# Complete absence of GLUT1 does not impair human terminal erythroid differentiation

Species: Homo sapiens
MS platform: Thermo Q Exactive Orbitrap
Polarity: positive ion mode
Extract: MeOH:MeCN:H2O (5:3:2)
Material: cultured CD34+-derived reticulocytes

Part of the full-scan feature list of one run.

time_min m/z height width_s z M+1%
3.74 133.9599 1.1e5 2 - -
3.74 702.2122 9.5e4 3 1 56
3.74 352.8969 9.4e4 2 - -
3.74 271.1661 9.2e4 2 - -
3.74 252.8759 9.1e4 2 - -
3.74 420.8842 8.9e4 1 - -
3.74 288.1926 8.6e4 2 - -
3.74 150.1276 8.0e4 2 - -
3.74 294.9384 7.9e4 2 - -
3.74 166.0974 7.5e4 3 - -
3.74 207.1238 7.5e4 2 - -
3.74 232.8963 7.5e4 1 - -
3.74 498.9004 6.6e4 1 - -
3.74 178.1224 6.4e4 2 - -
3.74 125.0710 5.4e4 3 - -
3.74 122.0966 5.2e4 48 - -
3.74 148.0867 5.0e4 2 - -
3.74 213.1415 4.9e4 2 - -
3.74 850.5529 4.6e4 2 - -
3.74 106.9509 4.5e4 2 - -
3.74 295.1660 4.5e4 2 - -
3.74 174.9378 4.0e4 1 - -
3.74 96.9223 3.9e4 3 - -
3.74 790.5348 3.8e4 12 - -
3.74 488.8717 3.4e4 2 - -
3.74 148.0966 3.2e4 2 - -
3.74 86.0971 3.2e4 2 - -
3.74 136.1120 3.1e4 2 - -
3.74 182.1902 3.0e4 2 - -
3.74 410.8554 3.0e4 2 - -
3.74 354.8937 2.8e4 2 - -
3.74 155.1541 2.8e4 2 - -
3.74 342.8681 2.6e4 2 - -
3.74 129.1023 2.4e4 1 - -
3.74 116.0821 2.4e4 2 - -
3.74 422.8809 2.2e4 2 - -
3.74 147.9772 2.2e4 2 - -
3.74 270.9773 2.2e4 2 - -
3.74 170.1538 2.1e4 1 - -
3.74 125.0822 2.1e4 2 - -
3.74 774.5417 2.1e4 13 - -
3.74 182.1174 2.0e4 2 - -
3.74 272.1500 1.8e4 1 - -
3.74 210.1123 1.8e4 1 - -
3.74 98.9192 1.8e4 2 - -
3.74 342.2634 1.6e4 2 - -
3.74 708.1690 1.5e4 2 - -
3.74 141.1385 1.5e4 2 - -
3.74 231.1239 1.5e4 3 - -
3.74 108.0811 1.4e4 3 - -
3.74 163.9069 1.3e4 2 - -
3.74 344.8653 1.1e4 3 - -
3.75 249.9148 1.9e5 2 - -
3.75 117.1389 1.3e5 2 - -
3.75 115.5739 1.1e5 6 - -
3.75 277.9097 8.5e4 1 - -
3.75 317.9022 7.8e4 1 - -
3.75 224.1278 7.2e4 2 - -
3.75 222.1122 7.1e4 2 - -
3.75 345.8970 4.9e4 1 - -
3.75 402.2376 3.3e4 1 - -
3.75 72.0816 3.3e4 1 - -
3.75 798.5387 2.9e4 1 - -
3.75 522.3551 2.4e4 2 - -
3.75 238.9069 2.0e5 1 - -
3.75 466.3287 5.1e4 2 - -
3.76 173.0671 1.8e5 2 - -
3.76 224.9878 1.2e5 9 - -
3.76 169.0456 1.2e5 3 - -
3.76 83.5365 1.1e5 7 - -
3.76 357.8759 9.9e4 2 - -
3.76 762.5908 9.4e4 3 - -
3.76 298.9653 8.9e4 2 - -
3.76 316.8496 8.1e4 2 - -
3.76 80.0502 7.2e4 3 - -
3.76 746.6042 7.0e4 4 - -
3.76 169.9837 2.2e5 4 - -
3.76 94.5473 2.2e5 3 - -
3.76 166.9882 2.1e5 2 - -
3.76 133.5300 1.7e5 2 - -
3.76 74.0330 1.6e5 5 - -
3.76 248.8623 1.5e5 6 - -
3.76 182.0220 1.5e5 3 - -
3.76 202.9959 1.4e5 3 - -
3.76 315.9287 1.1e5 4 - -
3.76 296.9649 1.0e5 1 - -
3.76 255.9384 9.8e4 6 - -
3.76 257.9389 9.5e4 1 - -
3.76 102.5089 9.5e4 6 - -
3.76 295.8811 7.6e4 3 - -
3.76 103.0508 7.6e4 2 - -
3.76 594.3759 5.8e4 1 - -
3.76 114.9803 5.7e4 2 - -
3.77 113.5187 2.3e5 4 - -
3.77 779.4265 2.2e5 2 - -
3.77 228.0073 1.9e5 3 - -
3.77 74.5313 1.8e5 3 - -
3.77 118.0283 1.8e5 3 - -
3.77 478.3287 1.6e5 4 - -
3.77 714.8080 1.5e5 4 - -
3.77 84.9951 1.3e5 6 - -
3.77 101.0105 1.1e5 7 - -
3.77 133.0330 9.2e4 4 - -
3.77 180.0064 8.6e4 3 - -
3.77 190.9780 8.5e4 5 - -
3.77 104.0307 8.4e4 2 - -
3.77 144.9883 7.5e4 2 - -
3.77 290.8866 6.7e4 5 - -
3.77 714.7253 2.3e5 2 - -
3.77 208.0150 2.3e5 3 - -
3.77 100.0116 2.3e5 6 - -
3.77 160.9834 2.0e5 7 - -
3.77 157.9884 2.0e5 7 - -
3.77 239.1057 1.8e5 3 - -
3.77 82.0229 1.8e5 7 - -
3.77 162.9935 1.7e5 3 - -
3.77 203.0215 1.5e5 5 - -
3.77 178.0060 1.5e5 6 - -
3.77 82.0145 1.3e5 4 - -
3.77 204.0201 1.3e5 2 - -
3.77 166.9986 1.2e5 2 - -
3.77 144.9567 1.1e5 6 - -
3.77 380.2087 1.1e5 2 - -
3.77 198.0169 1.1e5 2 - -
3.77 99.9696 1.0e5 8 - -
3.77 133.9930 9.4e4 2 - -
3.77 74.0342 9.4e4 2 - -
3.77 114.9565 9.2e4 10 - -
3.77 221.9936 8.7e4 6 - -
3.77 184.0016 8.3e4 6 - -
3.77 336.9073 8.1e4 2 - -
3.77 146.1650 7.8e4 3 - -
3.77 137.9982 7.7e4 2 - -
3.77 274.9021 7.5e4 5 - -
3.77 187.9805 7.4e4 3 - -
3.77 142.9803 7.4e4 3 - -
3.77 219.9758 7.0e4 3 - -
3.77 114.5185 6.6e4 3 - -
3.77 171.9836 6.5e4 1 - -
3.77 343.9237 5.8e4 2 - -
3.78 217.9792 1.5e5 5 - -
3.78 101.0120 1.4e5 6 - -
3.78 382.2711 1.2e5 5 - -
3.78 147.9519 1.0e5 6 - -
3.78 354.9314 9.6e4 8 - -
3.78 191.0143 9.5e4 4 - -
3.78 184.0731 8.8e4 5 - -
3.78 102.5328 8.0e4 1 - -
3.78 128.9575 7.5e4 3 - -
3.78 168.9866 7.5e4 4 - -
3.78 93.0057 7.1e4 6 - -
3.78 327.9180 6.8e4 3 - -
3.78 130.9605 6.7e4 4 - -
3.79 215.9835 2.4e5 4 - -
3.79 178.9491 2.2e5 6 - -
3.79 116.9623 2.0e5 18 - -
3.79 271.9160 1.8e5 7 - -
3.79 135.9255 1.6e5 7 - -
3.79 151.9797 1.3e5 7 - -
3.79 332.9104 1.2e5 5 - -
3.79 166.9542 1.0e5 6 - -
3.79 324.8828 9.7e4 3 - -
3.79 108.5232 9.7e4 5 - -
3.79 138.9567 8.7e4 15 - -
3.79 857.5686 7.8e4 4 - -
3.79 420.7630 6.4e4 3 - -
3.79 150.9880 2.4e5 6 - -
3.79 84.9603 1.6e5 6 - -
3.79 118.9675 1.5e5 8 - -
3.79 183.9617 7.8e4 9 - -
3.79 172.9906 7.8e4 3 - -
3.79 97.9329 7.7e4 14 - -
3.80 141.9514 2.2e5 4 - -
3.80 131.0217 1.0e5 6 - -
3.80 102.9548 1.0e5 5 - -
3.80 135.9274 9.7e4 8 - -
3.80 120.9689 9.6e4 8 - -
3.80 518.3209 8.9e4 2 - -
3.80 108.5249 7.6e4 11 - -
3.80 175.9540 6.9e4 10 - -
3.80 298.1435 1.7e5 3 - -
3.80 408.2571 1.4e5 6 - -
3.80 317.6595 1.1e5 3 - -
3.80 271.8940 1.1e5 8 - -
3.80 267.6464 9.8e4 3 - -
3.80 137.9228 9.8e4 6 - -
3.80 276.6332 6.8e4 2 - -
3.80 524.3702 6.5e4 5 - -
3.81 275.6326 1.6e5 3 - -
3.81 322.8835 1.4e5 7 - -
3.81 890.8231 1.0e5 2 - -
3.81 164.9908 9.9e4 8 - -
3.81 119.9572 1.7e5 6 - -
3.81 721.2389 1.4e5 3 - -
3.81 69.4948 1.3e5 5 - -
3.81 347.1085 9.7e4 2 - -
3.81 91.0281 7.5e4 8 - -
3.82 179.9852 1.5e5 12 - -
3.82 300.8966 1.0e5 4 - -
3.82 109.9620 8.1e4 7 - -
3.82 281.8561 7.0e4 10 - -
3.82 83.9305 5.8e4 9 - -
3.82 125.9566 4.9e4 7 - -
3.82 190.9666 1.9e5 8 - -
3.82 171.9592 1.2e5 7 - -
3.82 133.9930 6.7e4 5 - -
3.82 199.0006 6.5e4 7 - -
3.82 97.9918 6.3e4 3 - -
3.82 96.0114 5.8e4 3 - -
3.82 102.1281 5.6e4 4 - -
3.82 198.0169 4.2e4 2 - -
3.83 522.3548 1.1e5 5 - -
3.83 312.8538 7.1e4 5 - -
3.84 160.9490 1.1e5 4 - -
3.84 92.0067 2.0e5 5 - -
3.84 116.0709 1.9e5 10 - -
3.84 779.6086 1.8e5 2 - -
3.84 203.9709 1.7e5 3 - -
3.84 256.9154 1.1e5 5 - -
3.84 313.9051 7.2e4 4 - -
3.84 227.9824 6.8e4 4 - -
3.85 243.8836 1.8e5 5 - -
3.85 857.4686 1.3e5 1 - -
3.85 286.9055 1.2e5 5 - -
3.85 121.9569 6.5e4 19 - -
3.85 110.5090 4.6e4 2 - -
3.85 120.9651 4.1e4 4 - -
3.85 158.9486 2.1e5 7 - -
3.85 139.9967 1.6e5 11 - -
3.85 254.9149 1.3e5 8 - -
3.85 272.8808 5.7e4 2 - -
3.85 172.9771 4.9e4 2 - -
3.85 142.9495 4.6e4 2 - -
3.85 74.0972 4.4e4 2 - -
3.86 153.9822 1.4e5 8 - -
3.86 84.0643 1.0e5 3 - -
3.86 249.9127 8.8e4 7 - -
3.86 245.8793 8.5e4 3 - -
3.86 225.9111 5.3e4 4 - -
3.86 167.9818 4.6e4 3 - -
3.86 192.9637 4.5e4 2 - -
3.86 173.9598 1.9e5 14 - -
3.86 153.9590 1.3e5 14 - -
3.86 857.1655 5.0e4 3 - -
3.86 132.0036 4.7e4 3 - -
3.86 171.0342 3.7e4 2 - -
3.87 280.9149 2.4e5 4 - -
3.87 420.7870 1.4e5 7 - -
3.87 285.3991 7.1e4 6 - -
3.87 166.9828 6.2e4 4 - -
3.87 114.0736 4.3e4 1 - -
3.87 239.8886 2.0e5 8 - -
3.87 274.8571 9.3e4 7 - -
3.87 144.0654 7.3e4 8 - -
3.87 199.0291 6.9e4 6 - -
3.87 133.9744 6.7e4 4 - -
3.87 73.0656 5.9e4 4 - -
3.87 294.8622 5.8e4 2 - -
3.88 242.8833 2.4e5 8 - -
3.88 215.9792 1.6e5 4 - -
3.88 310.8550 9.2e4 8 - -
3.88 80.0503 8.7e4 26 - -
3.88 857.2656 8.0e4 3 - -
3.88 96.0114 7.7e4 2 - -
3.88 89.0035 6.4e4 3 - -
3.88 153.0108 4.6e4 3 - -
3.88 779.5168 1.9e5 3 - -
3.88 114.9715 1.4e5 5 - -
3.88 109.9894 4.5e4 4 - -
3.89 308.8574 1.6e5 10 - -
3.89 270.8862 1.1e5 9 - -
3.89 148.4741 7.1e4 3 - -
3.89 267.8309 6.8e4 5 - -
3.89 100.0761 6.3e4 5 - -
3.90 301.8866 7.4e4 7 - -
3.90 132.9331 7.0e4 15 - -
3.90 857.3678 1.3e5 3 - -
3.90 779.7901 1.0e5 4 - -
3.90 387.8133 6.8e4 6 - -
3.90 952.5174 5.6e4 3 - -
3.90 392.2871 5.1e4 3 - -
3.91 78.5005 2.4e5 3 - -
3.91 129.9345 2.2e5 16 - -
3.91 303.8834 1.7e5 8 - -
3.91 213.8887 1.3e5 9 - -
3.91 78.4996 1.1e5 4 - -
3.91 81.9996 9.5e4 4 - -
3.91 81.9383 9.4e4 14 - -
3.91 255.9388 6.5e4 10 - -
3.91 117.0281 2.4e5 7 - -
3.91 779.6992 1.6e5 2 - -
3.91 264.8860 8.7e4 6 - -
3.92 299.9126 1.7e5 10 - -
3.92 314.8494 1.4e5 12 - -
3.92 90.9040 8.8e4 8 - -
3.92 355.8756 6.4e4 10 - -
3.92 372.7344 4.9e4 2 - -
3.92 112.9563 2.1e5 30 - -
3.92 115.9797 1.7e5 19 - -
3.92 659.9011 1.2e5 5 - -
3.92 180.0217 1.1e5 5 - -
3.92 153.9982 8.9e4 14 - -
3.92 659.8244 8.1e4 3 - -
3.92 201.9908 6.7e4 10 - -
3.93 230.8899 1.0e5 20 - -
3.93 290.8871 9.8e4 8 - -
3.93 364.7975 8.8e4 6 - -
3.93 466.7230 7.0e4 9 - -
3.93 115.9681 2.0e5 13 - -
3.93 258.8862 1.9e5 21 - -
3.93 204.9409 1.9e5 3 - -
3.93 166.4865 1.8e5 15 - -
3.93 300.9204 1.6e5 9 - -
3.93 247.9432 1.5e5 13 - -
3.93 162.4718 1.3e5 6 - -
3.93 295.8705 1.3e5 12 - -
3.93 336.8025 1.2e5 8 - -
3.93 119.0256 1.1e5 5 - -
3.93 132.9302 8.5e4 15 - -
3.93 127.9756 7.5e4 13 - -
3.93 226.8965 6.2e4 3 - -
3.93 127.9798 5.9e4 3 - -
3.93 295.9181 5.4e4 4 - -
3.94 224.0116 2.1e5 5 - -
3.94 354.7686 1.8e5 10 - -
3.94 157.9740 1.7e5 15 - -
3.94 156.9942 1.2e5 11 - -
3.94 68.4905 1.1e5 5 - -
3.94 236.8335 1.1e5 6 - -
3.94 135.9922 1.0e5 14 - -
3.94 160.9645 9.7e4 11 - -
3.94 366.7979 9.4e4 10 - -
3.94 190.9435 8.3e4 9 - -
3.94 395.7952 8.3e4 7 - -
3.94 392.7921 7.6e4 7 - -
3.94 110.9644 7.4e4 10 - -
3.94 140.9666 7.0e4 10 - -
3.94 99.9696 6.6e4 4 - -
3.94 273.8913 6.6e4 6 - -
3.94 196.9934 6.5e4 7 - -
3.94 368.7931 4.7e4 4 - -
3.94 168.9985 4.7e4 3 - -
3.94 183.9820 1.3e5 8 - -
3.94 173.9564 1.1e5 11 - -
3.94 316.7967 1.1e5 10 - -
3.94 582.6576 9.6e4 5 - -
3.94 133.9742 8.7e4 3 - -
3.94 505.7490 8.3e4 7 - -
3.94 357.8231 7.9e4 10 - -
3.94 433.8187 6.6e4 6 - -
3.94 495.7202 6.3e4 4 - -
3.94 157.0059 6.0e4 2 - -
3.94 201.8650 5.1e4 10 - -
3.95 148.4745 2.2e5 4 - -
3.95 69.4946 2.2e5 5 - -
3.95 112.9722 1.2e5 13 - -
3.95 132.9778 7.7e4 8 - -
3.95 170.9852 5.0e4 15 - -
3.95 156.8674 4.2e4 3 - -
3.96 152.4891 1.3e5 5 - -
3.96 218.8676 8.5e4 9 - -
3.96 462.7268 6.5e4 8 - -
3.96 536.1647 6.3e4 7 - -
3.96 120.9653 5.7e4 9 - -
3.96 147.9837 5.7e4 10 - -
3.96 160.9695 5.2e4 12 - -
3.96 89.0035 2.1e5 2 - -
3.96 316.8910 1.1e5 10 - -
3.96 105.5203 1.1e5 8 - -
3.96 181.9930 8.0e4 8 - -
3.96 356.7662 7.6e4 7 - -
3.96 83.4983 7.5e4 2 - -
3.96 306.8941 6.7e4 10 - -
3.96 538.7231 6.6e4 5 - -
3.96 175.9571 4.7e4 4 - -
3.96 257.8987 4.7e4 4 - -
3.97 95.9741 2.4e5 11 - -
3.97 155.9871 2.4e5 13 - -
3.97 464.7224 2.3e5 8 - -
3.97 291.8843 1.5e5 10 - -
3.97 130.5336 1.5e5 3 - -
3.97 145.9855 1.2e5 10 - -
3.97 129.9587 1.1e5 9 - -
3.97 243.3954 1.1e5 5 - -
3.97 301.9044 9.8e4 9 - -
3.97 126.9556 9.6e4 6 - -
3.97 714.8934 8.8e4 1 - -
3.97 319.8888 8.3e4 7 - -
3.97 454.6933 8.0e4 7 - -
3.97 245.8549 7.1e4 12 - -
3.97 166.9831 6.6e4 7 - -
3.97 157.9942 6.5e4 6 - -
3.97 263.9086 6.3e4 8 - -
3.97 224.9883 5.9e4 4 - -
3.97 181.9777 5.1e4 7 - -
3.97 132.0038 5.1e4 1 - -
3.97 68.4916 4.6e4 3 - -
3.97 67.9977 3.9e4 1 - -
3.97 275.8646 1.3e5 10 - -
3.97 262.8776 1.1e5 7 - -
